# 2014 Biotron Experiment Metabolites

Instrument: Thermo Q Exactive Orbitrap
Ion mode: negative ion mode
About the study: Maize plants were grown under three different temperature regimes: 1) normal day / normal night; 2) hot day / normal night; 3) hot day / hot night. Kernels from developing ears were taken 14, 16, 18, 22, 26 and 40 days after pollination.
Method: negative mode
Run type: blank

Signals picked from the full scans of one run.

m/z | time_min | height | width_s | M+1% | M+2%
181.0368 | 0.07 | 3.9e5 | 1 | - | -
148.0629 | 0.07 | 3.9e5 | 1 | - | -
154.0265 | 0.07 | 3.7e5 | 1 | - | -
194.0320 | 0.07 | 3.7e5 | 2 | - | -
186.0418 | 0.07 | 3.6e5 | 1 | - | -
148.0518 | 0.07 | 3.5e5 | 1 | - | -
158.0359 | 0.07 | 3.3e5 | 1 | - | -
172.0266 | 0.07 | 3.3e5 | 1 | - | -
98.0246 | 0.07 | 3.3e5 | 1 | - | -
172.0630 | 0.07 | 3.2e5 | 1 | - | -
113.0356 | 0.07 | 3.1e5 | 1 | - | -
137.0356 | 0.07 | 2.9e5 | 1 | - | -
125.0357 | 0.07 | 2.9e5 | 1 | - | -
140.0107 | 0.07 | 2.9e5 | 2 | - | -
182.0472 | 0.07 | 2.8e5 | 1 | - | -
115.0147 | 0.07 | 2.8e5 | 2 | - | -
148.0154 | 0.07 | 2.7e5 | 1 | - | -
162.0308 | 0.07 | 2.7e5 | 1 | - | -
97.0404 | 0.07 | 2.6e5 | 2 | - | -
166.0255 | 0.07 | 2.5e5 | 1 | - | -
179.0213 | 0.07 | 2.5e5 | 1 | - | -
197.0577 | 0.07 | 2.3e5 | 1 | - | -
208.0477 | 0.07 | 2.1e5 | 1 | - | -
164.0464 | 0.07 | 2.0e5 | 1 | - | -
139.0150 | 0.07 | 2.0e5 | 1 | - | -
193.0368 | 0.07 | 1.9e5 | 2 | - | -
198.0422 | 0.07 | 1.9e5 | 1 | - | -
184.0630 | 0.07 | 1.8e5 | 2 | - | -
88.0045 | 0.08 | 5.9e5 | 4 | - | -
182.9883 | 0.08 | 2.9e5 | 1 | - | -
187.9286 | 0.09 | 9.9e6 | 2 | 9 | 10
143.9389 | 0.09 | 5.6e6 | 2 | 2 | 9
336.8579 | 0.09 | 4.1e6 | 1 | 7 | 6
308.8639 | 0.09 | 3.9e6 | 1 | 5 | 2
154.9740 | 0.09 | 3.7e6 | 1 | - | -
184.9290 | 0.09 | 2.9e6 | 2 | 21 | -
333.8591 | 0.09 | 2.2e6 | 1 | 34 | 66
305.8640 | 0.09 | 1.9e6 | 1 | 33 | 26
140.9393 | 0.09 | 1.8e6 | 2 | 18 | 29
128.9749 | 0.09 | 1.7e6 | 1 | - | -
152.9783 | 0.09 | 1.4e6 | 1 | - | -
476.7749 | 0.09 | 1.1e6 | 1 | - | -
408.7878 | 0.09 | 1.1e6 | 1 | - | -
554.7188 | 0.09 | 1.0e6 | 1 | - | -
186.9320 | 0.09 | 9.7e5 | 2 | - | -
332.8618 | 0.09 | 8.5e5 | 1 | - | -
482.7878 | 0.09 | 6.5e5 | 1 | - | -
405.7879 | 0.09 | 6.0e5 | 1 | 43 | 44
262.8579 | 0.09 | 5.8e5 | 1 | - | -
181.9295 | 0.09 | 5.8e5 | 1 | - | -
330.8593 | 0.09 | 4.5e5 | 1 | - | -
553.7226 | 0.09 | 4.5e5 | 2 | - | -
99.9488 | 0.09 | 4.3e5 | 2 | 11 | -
622.7056 | 0.09 | 4.1e5 | 2 | - | -
331.8637 | 0.09 | 3.8e5 | 2 | - | -
376.8514 | 0.09 | 3.8e5 | 2 | - | -
481.7910 | 0.09 | 3.7e5 | 2 | - | -
326.8295 | 0.09 | 3.5e5 | 2 | - | -
259.8582 | 0.09 | 3.5e5 | 1 | - | -
304.8668 | 0.09 | 3.2e5 | 2 | - | -
386.8411 | 0.09 | 3.1e5 | 2 | - | -
340.8351 | 0.09 | 3.0e5 | 2 | - | -
303.8685 | 0.09 | 2.6e5 | 1 | - | -
302.8644 | 0.09 | 2.5e5 | 2 | - | -
479.7883 | 0.09 | 2.5e5 | 2 | - | -
183.9322 | 0.09 | 2.3e5 | 2 | - | -
280.8688 | 0.09 | 2.1e5 | 2 | - | -
480.7939 | 0.09 | 2.0e5 | 2 | - | -
191.9286 | 0.09 | 1.9e5 | 2 | - | -
114.0196 | 0.09 | 1.8e5 | 7 | - | -
182.9334 | 0.09 | 1.8e5 | 2 | - | -
556.7194 | 0.09 | 1.7e5 | 2 | - | -
264.8738 | 0.09 | 1.6e5 | 2 | - | -
188.9291 | 0.09 | 1.6e5 | 2 | - | -
401.8451 | 0.09 | 1.5e5 | 2 | - | -
320.8857 | 0.10 | 5.3e5 | 5 | 7 | -
255.9163 | 0.10 | 5.2e5 | 3 | - | -
178.9775 | 0.10 | 4.0e5 | 2 | - | -
404.8457 | 0.10 | 3.8e5 | 2 | - | -
193.8942 | 0.10 | 3.8e5 | 1 | - | -
472.8327 | 0.10 | 3.5e5 | 2 | 13 | 10
196.8940 | 0.10 | 3.3e5 | 4 | - | -
298.8348 | 0.10 | 2.3e5 | 1 | - | -
257.9191 | 0.10 | 1.6e5 | 3 | - | -
124.0039 | 0.10 | 1.6e5 | 5 | - | -
112.0039 | 0.10 | 1.5e5 | 15 | - | -
258.9158 | 0.10 | 1.0e6 | 7 | 5 | -
100.0036 | 0.10 | 6.3e5 | 9 | - | -
117.0457 | 0.10 | 3.4e5 | 6 | 6 | -
326.9026 | 0.11 | 5.5e5 | 12 | - | -
394.8906 | 0.11 | 2.5e5 | 14 | 11 | -
232.9023 | 0.11 | 2.0e5 | 36 | - | -
207.0509 | 0.12 | 1.9e5 | 13 | 6 | -
127.0148 | 0.13 | 4.3e5 | 26 | 5 | -
170.8705 | 0.13 | 3.4e5 | 6 | - | -
172.8675 | 0.14 | 2.3e5 | 6 | - | -
126.8810 | 0.14 | 1.9e5 | 6 | - | -
162.8390 | 0.14 | 1.7e5 | 7 | - | -
160.8417 | 0.14 | 1.7e5 | 8 | - | -
91.0031 | 0.15 | 3.7e6 | 5 | - | -
